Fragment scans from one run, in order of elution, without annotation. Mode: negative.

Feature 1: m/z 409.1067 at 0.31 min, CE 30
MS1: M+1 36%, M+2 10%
strong (>30%): 409.108
weak (<5%): 265.144 288.080

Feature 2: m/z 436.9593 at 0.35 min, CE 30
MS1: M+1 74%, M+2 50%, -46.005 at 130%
strong (>30%): 114.927 267.152 352.853
medium (5-30%): 59.014 78.918 80.919 96.965 146.964 283.257 419.135

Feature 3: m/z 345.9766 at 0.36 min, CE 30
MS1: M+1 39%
strong (>30%): 126.906
medium (5-30%): 79.958
weak (<5%): 80.966 134.977 303.160

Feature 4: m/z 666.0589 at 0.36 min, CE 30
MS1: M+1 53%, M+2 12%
strong (>30%): 666.061

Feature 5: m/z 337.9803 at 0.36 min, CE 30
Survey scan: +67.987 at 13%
strong (>30%): 248.973
medium (5-30%): 236.895

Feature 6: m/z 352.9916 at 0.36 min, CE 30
strong (>30%): 96.959
medium (5-30%): 61.991

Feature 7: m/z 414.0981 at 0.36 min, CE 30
strong (>30%): 290.148 334.145
medium (5-30%): 96.960

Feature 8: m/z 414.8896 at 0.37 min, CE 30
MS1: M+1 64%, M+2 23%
strong (>30%): 334.144

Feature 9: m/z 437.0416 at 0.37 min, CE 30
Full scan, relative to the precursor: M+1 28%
strong (>30%): 437.037
medium (5-30%): 114.934 311.133 324.981 355.112 367.008
weak (<5%): 80.914 392.919

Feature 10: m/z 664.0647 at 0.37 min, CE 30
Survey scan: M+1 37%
strong (>30%): 664.068

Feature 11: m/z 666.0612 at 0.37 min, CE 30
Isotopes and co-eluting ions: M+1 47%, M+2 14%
strong (>30%): 666.060

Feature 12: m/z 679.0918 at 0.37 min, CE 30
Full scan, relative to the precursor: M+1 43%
strong (>30%): 666.065 679.093

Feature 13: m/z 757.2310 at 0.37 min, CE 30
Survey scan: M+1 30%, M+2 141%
strong (>30%): 757.234
medium (5-30%): 649.339 721.252

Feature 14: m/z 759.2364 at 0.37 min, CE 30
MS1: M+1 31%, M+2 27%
strong (>30%): 759.239
medium (5-30%): 723.258
weak (<5%): 146.966 589.121 685.291 721.242 723.273

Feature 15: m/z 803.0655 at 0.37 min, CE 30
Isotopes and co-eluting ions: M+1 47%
strong (>30%): 803.071
weak (<5%): 146.969

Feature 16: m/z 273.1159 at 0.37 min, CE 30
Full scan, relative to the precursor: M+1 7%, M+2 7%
strong (>30%): 79.960 188.931 193.153 193.163
medium (5-30%): 108.058

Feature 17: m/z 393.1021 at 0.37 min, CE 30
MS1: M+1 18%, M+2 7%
strong (>30%): 269.155 313.143
medium (5-30%): 145.067 212.083
weak (<5%): 210.073 393.097

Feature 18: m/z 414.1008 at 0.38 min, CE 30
strong (>30%): 334.145
medium (5-30%): 96.962 134.071 212.102 220.110 288.148 290.154 290.168
weak (<5%): 114.927 248.151

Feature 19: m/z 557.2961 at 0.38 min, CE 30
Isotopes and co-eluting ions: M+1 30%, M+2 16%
strong (>30%): 127.924
medium (5-30%): 79.958 547.406
weak (<5%): 497.290

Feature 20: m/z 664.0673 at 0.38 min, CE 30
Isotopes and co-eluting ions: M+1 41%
strong (>30%): 664.068
weak (<5%): 661.948

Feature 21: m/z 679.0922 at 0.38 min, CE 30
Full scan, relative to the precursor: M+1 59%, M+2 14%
strong (>30%): 679.091
weak (<5%): 664.061 664.090 676.940

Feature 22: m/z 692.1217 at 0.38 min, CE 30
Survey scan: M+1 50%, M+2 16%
strong (>30%): 692.126

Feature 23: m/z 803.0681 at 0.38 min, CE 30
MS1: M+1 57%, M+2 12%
strong (>30%): 803.080
weak (<5%): 692.122 800.515

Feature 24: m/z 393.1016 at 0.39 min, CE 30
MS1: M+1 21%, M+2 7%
strong (>30%): 269.152 313.145
medium (5-30%): 212.081 267.139

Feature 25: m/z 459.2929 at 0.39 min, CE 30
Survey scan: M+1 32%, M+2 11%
strong (>30%): 459.293

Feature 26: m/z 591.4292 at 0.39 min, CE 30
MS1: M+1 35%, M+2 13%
strong (>30%): 591.427
weak (<5%): 307.155 335.187 575.440

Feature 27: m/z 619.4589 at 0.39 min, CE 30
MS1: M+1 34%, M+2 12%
strong (>30%): 619.459
weak (<5%): 335.188 591.436

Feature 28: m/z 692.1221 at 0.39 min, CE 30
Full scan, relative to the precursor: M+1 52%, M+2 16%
strong (>30%): 692.124
weak (<5%): 619.460 648.130

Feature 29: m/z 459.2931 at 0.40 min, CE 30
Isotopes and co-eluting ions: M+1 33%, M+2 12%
strong (>30%): 459.295

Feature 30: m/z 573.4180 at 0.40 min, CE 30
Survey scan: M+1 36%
strong (>30%): 573.421
weak (<5%): 263.136 291.163 563.399

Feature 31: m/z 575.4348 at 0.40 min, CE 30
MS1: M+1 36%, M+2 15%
strong (>30%): 575.436
weak (<5%): 291.163

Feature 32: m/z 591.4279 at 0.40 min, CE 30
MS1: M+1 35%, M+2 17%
strong (>30%): 591.428
weak (<5%): 307.158 335.189 575.435

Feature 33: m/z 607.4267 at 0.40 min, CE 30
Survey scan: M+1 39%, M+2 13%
strong (>30%): 607.431
weak (<5%): 351.182 591.435

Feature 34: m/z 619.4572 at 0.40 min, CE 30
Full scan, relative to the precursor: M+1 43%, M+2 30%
strong (>30%): 619.460
weak (<5%): 335.187 607.424

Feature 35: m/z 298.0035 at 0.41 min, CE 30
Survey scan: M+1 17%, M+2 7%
strong (>30%): 218.045
medium (5-30%): 159.031

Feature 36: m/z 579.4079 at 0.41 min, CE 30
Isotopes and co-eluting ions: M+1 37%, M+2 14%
strong (>30%): 579.407
weak (<5%): 323.165 525.326

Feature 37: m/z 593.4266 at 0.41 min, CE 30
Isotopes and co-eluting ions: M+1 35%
strong (>30%): 593.424
weak (<5%): 337.183

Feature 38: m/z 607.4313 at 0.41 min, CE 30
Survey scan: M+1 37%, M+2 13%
strong (>30%): 607.433
weak (<5%): 323.164 351.183 593.433

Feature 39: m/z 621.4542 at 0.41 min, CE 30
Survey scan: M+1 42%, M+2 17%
strong (>30%): 621.455
weak (<5%): 337.184 607.433 619.493

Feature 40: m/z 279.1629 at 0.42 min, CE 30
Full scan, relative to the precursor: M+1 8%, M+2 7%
strong (>30%): 96.960 265.146 279.162

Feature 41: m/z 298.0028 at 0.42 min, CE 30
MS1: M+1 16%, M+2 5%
strong (>30%): 218.046
medium (5-30%): 159.032

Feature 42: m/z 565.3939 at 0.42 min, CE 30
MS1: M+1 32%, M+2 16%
strong (>30%): 565.393
weak (<5%): 309.147 563.593

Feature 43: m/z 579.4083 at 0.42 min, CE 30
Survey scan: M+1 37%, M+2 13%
strong (>30%): 579.409
weak (<5%): 323.167 565.395

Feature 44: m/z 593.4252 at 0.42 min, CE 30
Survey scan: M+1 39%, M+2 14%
strong (>30%): 593.424
weak (<5%): 309.152 337.181 579.407

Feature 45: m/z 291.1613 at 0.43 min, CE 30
strong (>30%): 96.959 291.165
medium (5-30%): 79.956 123.044

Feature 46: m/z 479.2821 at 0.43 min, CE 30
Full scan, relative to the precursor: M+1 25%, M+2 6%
strong (>30%): 479.281
weak (<5%): 96.960 248.985

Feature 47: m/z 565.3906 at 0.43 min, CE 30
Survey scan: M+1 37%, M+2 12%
strong (>30%): 565.393
weak (<5%): 309.151

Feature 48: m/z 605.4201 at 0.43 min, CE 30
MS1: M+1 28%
strong (>30%): 605.422
weak (<5%): 265.149 323.167 565.375 565.395

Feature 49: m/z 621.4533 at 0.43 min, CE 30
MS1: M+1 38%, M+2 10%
strong (>30%): 621.454
weak (<5%): 337.183

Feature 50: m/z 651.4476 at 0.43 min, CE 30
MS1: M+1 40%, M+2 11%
strong (>30%): 651.446
weak (<5%): 395.217 621.451

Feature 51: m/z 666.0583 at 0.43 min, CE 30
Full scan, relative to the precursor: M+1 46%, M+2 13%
strong (>30%): 666.060
weak (<5%): 651.445

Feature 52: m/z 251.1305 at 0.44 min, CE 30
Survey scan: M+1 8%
strong (>30%): 96.958
medium (5-30%): 66.001 79.956 98.957 170.949
weak (<5%): 78.918

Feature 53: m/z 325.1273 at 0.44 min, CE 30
strong (>30%): 183.012
medium (5-30%): 265.106

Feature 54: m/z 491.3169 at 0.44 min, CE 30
strong (>30%): 491.322
weak (<5%): 223.101 465.298 489.753

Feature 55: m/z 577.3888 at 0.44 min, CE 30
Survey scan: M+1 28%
strong (>30%): 577.391
weak (<5%): 265.148 266.143 295.131 323.171 551.383 575.546

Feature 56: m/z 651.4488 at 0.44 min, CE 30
strong (>30%): 651.445
weak (<5%): 323.163 395.205 577.388 649.377

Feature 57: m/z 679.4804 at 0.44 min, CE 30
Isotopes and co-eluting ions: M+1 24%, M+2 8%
strong (>30%): 679.480
weak (<5%): 395.202 423.233 594.437 651.415 651.452

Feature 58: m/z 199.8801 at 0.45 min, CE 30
strong (>30%): 141.904
medium (5-30%): 57.976 97.917
weak (<5%): 135.938

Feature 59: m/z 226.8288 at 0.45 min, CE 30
strong (>30%): 99.925

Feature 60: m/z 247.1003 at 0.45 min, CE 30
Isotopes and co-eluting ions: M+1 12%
strong (>30%): 96.959 247.097
medium (5-30%): 79.958 98.956

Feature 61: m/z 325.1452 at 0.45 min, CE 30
strong (>30%): 183.011

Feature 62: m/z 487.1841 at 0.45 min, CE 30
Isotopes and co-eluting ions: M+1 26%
strong (>30%): 112.040 159.055
medium (5-30%): 124.039 138.055 339.194 339.213 339.259 370.137 370.147 416.177

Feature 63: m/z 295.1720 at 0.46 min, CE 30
strong (>30%): 295.169
medium (5-30%): 96.960 98.956
weak (<5%): 65.995 79.957 277.145 281.144

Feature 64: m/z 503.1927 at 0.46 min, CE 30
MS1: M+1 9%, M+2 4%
strong (>30%): 503.194
weak (<5%): 237.113 248.968 248.981 265.146 397.224

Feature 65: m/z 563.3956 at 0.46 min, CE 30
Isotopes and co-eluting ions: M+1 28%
strong (>30%): 563.395
medium (5-30%): 281.140
weak (<5%): 265.142 265.154 275.007 279.127 307.152 519.352 519.373 561.631

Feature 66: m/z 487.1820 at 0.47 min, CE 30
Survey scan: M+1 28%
strong (>30%): 112.040 159.058
medium (5-30%): 65.999 138.055 249.087 272.105 370.135 397.215 416.188
weak (<5%): 219.080

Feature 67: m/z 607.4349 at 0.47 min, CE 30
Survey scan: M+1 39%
strong (>30%): 607.435
weak (<5%): 281.141 323.158 325.162 557.417 605.492

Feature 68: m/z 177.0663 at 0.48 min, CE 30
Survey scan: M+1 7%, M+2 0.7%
strong (>30%): 52.022

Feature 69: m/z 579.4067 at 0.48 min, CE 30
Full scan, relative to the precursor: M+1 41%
strong (>30%): 579.407
weak (<5%): 281.143 323.166 557.419

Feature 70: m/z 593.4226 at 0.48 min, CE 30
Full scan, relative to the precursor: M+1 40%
strong (>30%): 593.423
weak (<5%): 281.141 337.180 579.404

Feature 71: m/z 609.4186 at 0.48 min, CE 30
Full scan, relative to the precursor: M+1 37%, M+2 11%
strong (>30%): 609.418
weak (<5%): 297.149 311.165 325.146 593.411

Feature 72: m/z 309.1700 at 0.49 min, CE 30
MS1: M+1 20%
strong (>30%): 96.959
weak (<5%): 183.014 184.017 303.196

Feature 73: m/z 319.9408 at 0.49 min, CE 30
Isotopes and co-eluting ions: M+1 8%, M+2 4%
strong (>30%): 96.959
weak (<5%): 98.955

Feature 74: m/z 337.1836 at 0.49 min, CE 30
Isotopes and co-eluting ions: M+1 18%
strong (>30%): 337.183
medium (5-30%): 275.173
weak (<5%): 87.009 96.958 99.006 122.023 183.015

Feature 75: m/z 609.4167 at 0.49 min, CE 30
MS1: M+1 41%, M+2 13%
strong (>30%): 609.419
weak (<5%): 565.387

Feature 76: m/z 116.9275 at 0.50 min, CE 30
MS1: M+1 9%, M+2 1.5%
strong (>30%): 99.927

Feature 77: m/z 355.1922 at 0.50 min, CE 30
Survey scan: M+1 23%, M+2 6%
strong (>30%): 355.193
weak (<5%): 183.012

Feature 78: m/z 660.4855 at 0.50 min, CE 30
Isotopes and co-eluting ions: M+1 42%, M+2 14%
strong (>30%): 660.486
weak (<5%): 404.246

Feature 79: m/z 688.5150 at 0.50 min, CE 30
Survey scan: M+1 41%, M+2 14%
strong (>30%): 688.515
weak (<5%): 660.490

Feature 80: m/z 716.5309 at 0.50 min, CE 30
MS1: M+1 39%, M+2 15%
strong (>30%): 716.535
weak (<5%): 688.513

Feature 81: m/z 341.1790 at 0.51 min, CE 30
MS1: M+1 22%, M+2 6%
strong (>30%): 341.178
medium (5-30%): 183.011

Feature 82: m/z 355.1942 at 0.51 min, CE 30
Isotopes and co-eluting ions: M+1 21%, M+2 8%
strong (>30%): 355.194
weak (<5%): 183.011

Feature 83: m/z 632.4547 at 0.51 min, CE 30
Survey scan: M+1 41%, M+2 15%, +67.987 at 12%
strong (>30%): 632.456
weak (<5%): 348.182

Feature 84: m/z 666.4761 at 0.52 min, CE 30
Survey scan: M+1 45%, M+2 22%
strong (>30%): 666.478
weak (<5%): 410.235 660.491

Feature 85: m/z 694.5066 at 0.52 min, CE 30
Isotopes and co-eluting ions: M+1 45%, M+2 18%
strong (>30%): 694.510
weak (<5%): 59.014 410.232 688.520

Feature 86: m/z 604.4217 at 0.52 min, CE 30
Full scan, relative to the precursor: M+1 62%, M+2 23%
strong (>30%): 604.423
weak (<5%): 341.179 348.182

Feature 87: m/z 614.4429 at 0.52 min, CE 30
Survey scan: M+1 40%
strong (>30%): 614.447
weak (<5%): 80.965 330.173 358.205 604.434

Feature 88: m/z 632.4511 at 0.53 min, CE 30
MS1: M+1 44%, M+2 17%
strong (>30%): 632.455
weak (<5%): 301.217 302.217 348.184 614.440

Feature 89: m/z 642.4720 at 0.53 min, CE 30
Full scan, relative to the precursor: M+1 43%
strong (>30%): 642.477
weak (<5%): 632.455

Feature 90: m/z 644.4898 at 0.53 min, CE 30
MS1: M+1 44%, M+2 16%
strong (>30%): 644.493
weak (<5%): 388.251

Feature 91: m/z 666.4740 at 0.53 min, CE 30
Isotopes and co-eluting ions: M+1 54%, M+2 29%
strong (>30%): 666.478
medium (5-30%): 644.496
weak (<5%): 275.201 410.232

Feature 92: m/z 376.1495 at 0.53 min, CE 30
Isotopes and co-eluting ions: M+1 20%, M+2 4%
strong (>30%): 126.058

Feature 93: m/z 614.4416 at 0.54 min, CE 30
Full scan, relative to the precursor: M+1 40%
strong (>30%): 614.444
weak (<5%): 330.174 358.203

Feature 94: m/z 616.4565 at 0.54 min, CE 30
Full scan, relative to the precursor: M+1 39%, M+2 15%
strong (>30%): 616.459
weak (<5%): 360.220 614.449

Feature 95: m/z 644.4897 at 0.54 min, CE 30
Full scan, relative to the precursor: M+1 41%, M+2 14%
strong (>30%): 644.493
weak (<5%): 388.250

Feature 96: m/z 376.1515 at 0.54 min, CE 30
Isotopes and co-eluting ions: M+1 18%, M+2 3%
strong (>30%): 126.060

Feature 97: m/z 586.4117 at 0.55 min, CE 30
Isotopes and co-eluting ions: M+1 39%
strong (>30%): 586.413
weak (<5%): 255.221 330.171

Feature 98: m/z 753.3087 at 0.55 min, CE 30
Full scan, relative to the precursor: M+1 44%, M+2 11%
strong (>30%): 126.056 251.103 376.150

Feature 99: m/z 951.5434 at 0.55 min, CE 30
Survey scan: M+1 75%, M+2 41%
strong (>30%): 951.545
weak (<5%): 57.976 541.207 891.527

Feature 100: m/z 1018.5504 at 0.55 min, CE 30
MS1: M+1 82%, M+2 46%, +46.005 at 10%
strong (>30%): 1018.556
medium (5-30%): 951.554

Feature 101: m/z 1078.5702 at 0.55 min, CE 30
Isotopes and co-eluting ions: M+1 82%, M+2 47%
strong (>30%): 1018.555
medium (5-30%): 1019.556 1078.569

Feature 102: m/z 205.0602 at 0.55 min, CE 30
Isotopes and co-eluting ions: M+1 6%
strong (>30%): 205.155

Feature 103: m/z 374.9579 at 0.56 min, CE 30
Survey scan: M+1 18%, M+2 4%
strong (>30%): 313.149
medium (5-30%): 112.038 124.040 183.011

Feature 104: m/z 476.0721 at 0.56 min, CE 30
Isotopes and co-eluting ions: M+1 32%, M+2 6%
strong (>30%): 193.990 225.980 237.981
medium (5-30%): 100.933 112.038 175.984 207.970 333.016
weak (<5%): 159.054 181.991

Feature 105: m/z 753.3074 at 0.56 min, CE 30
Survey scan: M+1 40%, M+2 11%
strong (>30%): 126.059 251.104 376.150

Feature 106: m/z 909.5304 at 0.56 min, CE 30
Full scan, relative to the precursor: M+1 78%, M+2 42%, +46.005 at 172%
strong (>30%): 541.208 909.536
medium (5-30%): 891.523
weak (<5%): 126.056 251.103 376.147 613.222

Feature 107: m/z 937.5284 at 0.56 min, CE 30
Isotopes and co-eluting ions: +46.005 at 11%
strong (>30%): 937.533
weak (<5%): 541.204 891.520 909.529

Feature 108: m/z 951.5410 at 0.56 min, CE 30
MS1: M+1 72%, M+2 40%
strong (>30%): 951.546
weak (<5%): 57.976 541.206 891.525

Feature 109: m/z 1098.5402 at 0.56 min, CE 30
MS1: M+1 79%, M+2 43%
strong (>30%): 951.549 1098.545
medium (5-30%): 206.011
weak (<5%): 80.965 909.527

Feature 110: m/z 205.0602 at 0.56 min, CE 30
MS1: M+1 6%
strong (>30%): 65.998 133.049 161.076 189.123
medium (5-30%): 83.015

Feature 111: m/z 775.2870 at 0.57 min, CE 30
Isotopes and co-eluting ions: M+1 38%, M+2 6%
strong (>30%): 525.195
medium (5-30%): 273.082 275.099 376.145 400.147
weak (<5%): 126.056 511.180

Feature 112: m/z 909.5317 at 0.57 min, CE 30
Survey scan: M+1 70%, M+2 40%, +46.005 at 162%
strong (>30%): 541.207 909.537
medium (5-30%): 891.521
weak (<5%): 613.226

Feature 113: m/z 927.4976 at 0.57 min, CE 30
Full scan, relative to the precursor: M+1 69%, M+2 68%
strong (>30%): 927.506
weak (<5%): 895.531 909.541

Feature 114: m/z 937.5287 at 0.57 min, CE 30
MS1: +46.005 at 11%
strong (>30%): 937.533
weak (<5%): 891.523 927.505

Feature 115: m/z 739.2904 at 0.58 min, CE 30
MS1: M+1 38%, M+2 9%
strong (>30%): 126.056 251.103 362.132
medium (5-30%): 237.088 376.150
weak (<5%): 629.340

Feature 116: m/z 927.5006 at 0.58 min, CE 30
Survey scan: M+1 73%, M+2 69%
strong (>30%): 927.508
weak (<5%): 895.541

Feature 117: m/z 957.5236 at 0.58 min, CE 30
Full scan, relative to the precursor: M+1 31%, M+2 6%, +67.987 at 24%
strong (>30%): 957.526
weak (<5%): 61.989 927.510

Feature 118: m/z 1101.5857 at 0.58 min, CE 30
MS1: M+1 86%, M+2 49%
strong (>30%): 1004.578
medium (5-30%): 958.538

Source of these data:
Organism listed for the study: Galaxea fascicularis, Clavularia inflata
Acquired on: ABI Sciex 6600 TripleTOF
Preparation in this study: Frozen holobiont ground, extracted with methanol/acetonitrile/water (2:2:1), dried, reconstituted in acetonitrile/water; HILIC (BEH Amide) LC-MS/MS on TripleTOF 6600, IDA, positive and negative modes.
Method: HILIC, negative mode
Material: whole coral holobiont
Time: 72 h
Treatment: heat stress (33 °C)
Sample: chromatography: HILIC; ACQUITY UPLC BEH Amide (100 x 2.1mm,1.7um)
Project: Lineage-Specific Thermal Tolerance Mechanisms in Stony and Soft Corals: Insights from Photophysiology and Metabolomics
